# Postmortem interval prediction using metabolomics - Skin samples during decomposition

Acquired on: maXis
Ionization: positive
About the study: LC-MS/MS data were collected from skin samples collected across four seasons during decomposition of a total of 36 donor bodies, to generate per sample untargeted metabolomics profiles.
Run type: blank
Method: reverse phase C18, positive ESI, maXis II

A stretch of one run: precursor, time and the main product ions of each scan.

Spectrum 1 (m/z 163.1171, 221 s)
104.997|24; 105.036|51; 119.093|29; 163.116|100

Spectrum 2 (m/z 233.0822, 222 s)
233.026|22; 233.076|100; 233.119|32

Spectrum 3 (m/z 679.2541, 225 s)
245.109|7; 281.153|7; 310.270|6; 321.166|9; 325.133|5; 337.067|15; 337.109|100; 337.297|3; 338.093|5; 338.120|6; 339.130|6; 357.214|5; 362.763|3; 365.078|11; 365.137|70; 365.335|5; 366.091|10; 366.139|33; 367.112|8; 380.895|3; 381.122|6; 382.730|7; 407.754|6; 414.942|5; 494.312|6; 517.246|8; 523.145|9; 620.903|4

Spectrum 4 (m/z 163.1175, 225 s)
135.086|51; 137.061|100; 145.095|33

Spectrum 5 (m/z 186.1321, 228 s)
75.027|2; 79.019|5; 89.034|3; 99.900|3; 107.051|3; 127.100|3; 145.041|5; 145.106|16; 146.106|3; 163.057|3; 163.092|13; 163.115|100; 164.117|6; 165.062|4; 165.119|3; 167.110|3; 181.058|3; 181.128|40; 182.125|6; 186.128|92

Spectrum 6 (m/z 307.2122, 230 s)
116.990|7; 122.019|6; 144.998|4; 152.979|11; 153.003|16; 155.019|19; 156.025|4; 162.035|4; 166.159|4; 171.009|20; 172.011|5; 178.041|5; 203.094|4; 208.857|2; 221.089|6; 223.107|11; 238.113|5; 238.984|3; 239.069|4; 239.091|8; 239.113|19; 239.241|2; 240.110|5; 243.094|4; 265.072|6; 265.214|2; 273.813|6; 289.204|5; 290.681|6; 304.038|3; 305.116|5; 307.214|100

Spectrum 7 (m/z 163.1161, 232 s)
99.063|11; 139.554|12; 145.663|4; 148.673|3; 163.117|100

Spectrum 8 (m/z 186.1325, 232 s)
89.050|3; 95.012|2; 100.066|2; 103.058|2; 107.049|2; 121.066|2; 127.093|10; 145.108|7; 146.104|3; 163.116|100; 164.117|19; 165.102|2; 167.096|2; 181.130|38; 182.105|4; 182.127|5; 183.134|3; 186.131|88

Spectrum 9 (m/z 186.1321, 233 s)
79.023|2; 89.044|3; 93.025|3; 95.015|3; 103.038|3; 107.053|5; 108.059|4; 117.070|2; 120.047|3; 127.093|8; 128.095|4; 129.101|3; 137.133|4; 145.054|3; 145.106|22; 146.095|4; 163.043|3; 163.117|100; 164.119|16; 165.121|3; 181.032|3; 181.091|4; 181.125|33; 182.113|3; 183.130|3; 186.130|70

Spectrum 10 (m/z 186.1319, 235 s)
97.047|2; 99.066|3; 127.093|4; 145.105|9; 146.106|4; 153.016|2; 162.924|2; 163.116|100; 164.118|12; 181.127|31; 182.076|2; 182.116|6; 183.134|2; 186.132|83

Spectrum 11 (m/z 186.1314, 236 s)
89.046|2; 95.019|2; 107.048|3; 127.096|9; 135.087|2; 145.074|4; 145.106|13; 146.096|2; 159.102|2; 163.115|100; 164.078|3; 164.110|14; 165.115|3; 181.072|3; 181.124|44; 182.129|9; 186.132|77

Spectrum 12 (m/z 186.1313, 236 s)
75.032|3; 93.029|3; 93.043|3; 97.044|3; 113.031|3; 121.068|4; 127.097|19; 128.102|6; 135.086|3; 136.085|3; 145.104|11; 153.102|3; 161.100|3; 163.074|4; 163.114|84; 163.170|3; 164.096|4; 164.122|8; 181.127|27; 182.140|3; 183.126|3; 186.133|100

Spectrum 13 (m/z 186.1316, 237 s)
85.036|3; 89.046|9; 99.062|2; 121.074|4; 127.066|3; 127.091|16; 128.097|5; 143.053|6; 143.084|4; 145.073|4; 145.103|11; 146.104|3; 147.910|3; 160.139|2; 163.009|4; 163.035|3; 163.116|100; 164.079|4; 164.110|14; 166.125|4; 181.008|3; 181.072|5; 181.124|44; 182.061|4; 182.129|13; 186.132|86

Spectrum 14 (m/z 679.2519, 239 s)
200.970|5; 231.119|5; 243.094|7; 311.196|3; 313.182|3; 324.746|4; 330.764|7; 337.052|6; 337.107|84; 338.061|6; 338.100|23; 338.220|4; 339.117|2; 353.039|5; 365.046|7; 365.135|100; 366.090|2; 366.149|19; 367.117|5; 367.904|3; 368.710|3; 371.999|3; 377.000|3; 387.086|4; 451.682|3; 553.002|3; 569.012|5; 623.848|4

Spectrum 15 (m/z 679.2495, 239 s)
186.815|5; 288.101|4; 303.175|4; 337.093|29; 337.114|37; 338.104|19; 340.053|5; 341.098|6; 341.176|5; 365.135|100; 366.068|8; 366.132|15; 367.146|6; 368.821|2; 561.289|3; 598.584|4; 677.140|3

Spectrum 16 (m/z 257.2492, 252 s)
105.035|29; 158.933|15; 167.058|20; 195.043|22; 199.075|23; 235.102|5; 257.250|100

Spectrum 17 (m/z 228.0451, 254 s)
148.065|8; 173.128|19; 181.007|14; 207.074|26; 209.129|12; 228.046|100

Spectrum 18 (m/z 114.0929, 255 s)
114.069|19; 114.093|100

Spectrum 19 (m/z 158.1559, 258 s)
101.081|11; 102.094|8; 132.044|7; 158.155|100

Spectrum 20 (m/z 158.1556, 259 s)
83.085|6; 158.157|100

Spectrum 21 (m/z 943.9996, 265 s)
105.069|75; 177.089|51; 199.156|51; 256.817|46; 287.053|51; 306.765|38; 317.200|38; 328.767|39; 337.054|54; 394.159|40; 407.200|34; 414.968|27; 416.958|47; 460.284|67; 593.185|38; 649.406|53; 671.379|40; 683.432|24; 690.077|47; 761.752|26; 773.114|21; 781.073|35; 789.996|100; 888.586|64; 941.365|39

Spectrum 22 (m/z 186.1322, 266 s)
105.937|11; 127.093|17; 145.107|13; 163.114|61; 163.950|5; 164.096|14; 181.073|13; 181.127|34; 186.132|100

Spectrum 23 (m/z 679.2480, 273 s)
95.090|5; 159.081|10; 251.114|10; 336.987|10; 337.063|44; 337.104|85; 338.099|23; 364.997|8; 365.077|27; 365.136|100; 365.391|2; 366.126|23; 367.149|8; 368.102|3; 384.943|7; 403.757|7; 405.688|3; 443.110|5; 447.992|4; 507.455|7; 536.711|9; 550.981|5; 605.098|11; 618.318|5; 651.364|6

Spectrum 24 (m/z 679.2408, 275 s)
91.057|8; 189.043|7; 191.955|6; 244.131|12; 283.095|4; 318.176|9; 335.131|5; 337.015|6; 337.055|15; 337.105|77; 338.109|6; 338.770|4; 339.027|4; 341.174|4; 364.712|5; 365.128|100; 366.137|42; 367.137|8; 368.195|2; 405.201|6; 436.677|4; 481.059|5; 519.005|7; 564.910|7; 568.858|6; 598.614|7; 599.025|7; 616.984|7; 625.869|3; 636.933|5

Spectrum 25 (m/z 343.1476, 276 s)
105.034|21; 121.099|10; 163.074|100; 163.118|11; 164.046|14; 164.078|34; 240.233|4; 312.938|10; 325.251|10; 325.974|16; 326.024|15; 341.164|7

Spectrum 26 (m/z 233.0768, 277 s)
195.088|15; 233.077|100

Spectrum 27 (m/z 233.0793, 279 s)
105.033|4; 233.077|100

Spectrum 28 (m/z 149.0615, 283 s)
105.034|15; 131.109|4; 149.060|100

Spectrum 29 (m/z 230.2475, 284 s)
150.062|9; 230.245|100

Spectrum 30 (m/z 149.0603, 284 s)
149.033|23; 149.062|100; 149.158|2

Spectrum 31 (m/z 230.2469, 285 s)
97.101|95; 163.135|92; 171.103|100; 213.025|100

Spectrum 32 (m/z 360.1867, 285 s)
105.030|15; 163.077|100; 164.086|23; 169.085|10; 198.980|14; 229.086|16; 254.812|9; 308.856|15; 338.799|10

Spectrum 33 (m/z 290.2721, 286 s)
83.092|10; 122.069|12; 208.110|11; 209.158|13; 239.122|12; 241.058|8; 242.184|10; 242.259|23; 243.155|11; 243.255|15; 290.272|100

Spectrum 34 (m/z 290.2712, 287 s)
119.086|81; 172.017|79; 173.015|78; 266.063|40; 272.266|100; 284.093|75; 285.078|68

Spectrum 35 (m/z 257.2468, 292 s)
85.106|27; 95.010|16; 101.056|24; 132.102|18; 138.914|19; 163.079|24; 163.104|13; 166.156|13; 167.815|8; 198.861|11; 201.139|14; 237.209|16; 241.184|19; 247.093|18; 255.220|8; 257.246|100

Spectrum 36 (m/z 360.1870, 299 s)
81.869|8; 163.053|12; 163.079|100; 164.080|7; 241.158|9; 265.198|11; 284.817|7; 331.207|11; 341.255|8

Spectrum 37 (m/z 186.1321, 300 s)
85.021|5; 111.037|20; 145.107|14; 147.086|17; 163.041|18; 163.111|100; 180.790|14; 181.086|10; 181.115|30; 182.097|17; 186.134|61

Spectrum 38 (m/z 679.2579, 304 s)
88.098|4; 195.125|4; 208.818|8; 336.989|11; 337.099|63; 338.038|3; 338.102|34; 338.158|5; 338.837|3; 364.988|5; 365.137|100; 365.228|6; 366.042|5; 366.073|4; 366.147|28; 368.132|3; 442.046|6; 452.860|4; 589.858|2; 598.190|3; 614.646|5; 639.108|4

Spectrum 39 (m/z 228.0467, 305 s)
199.025|10; 209.161|12; 228.049|100

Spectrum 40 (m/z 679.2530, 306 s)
107.056|4; 182.110|4; 273.001|6; 322.173|5; 324.175|4; 326.993|3; 337.020|3; 337.101|57; 338.039|4; 338.088|4; 338.106|6; 339.124|3; 364.245|5; 365.037|4; 365.136|100; 366.037|4; 366.141|13; 367.134|4; 368.737|2; 382.736|5; 516.063|5; 540.571|5; 549.208|5; 639.028|2
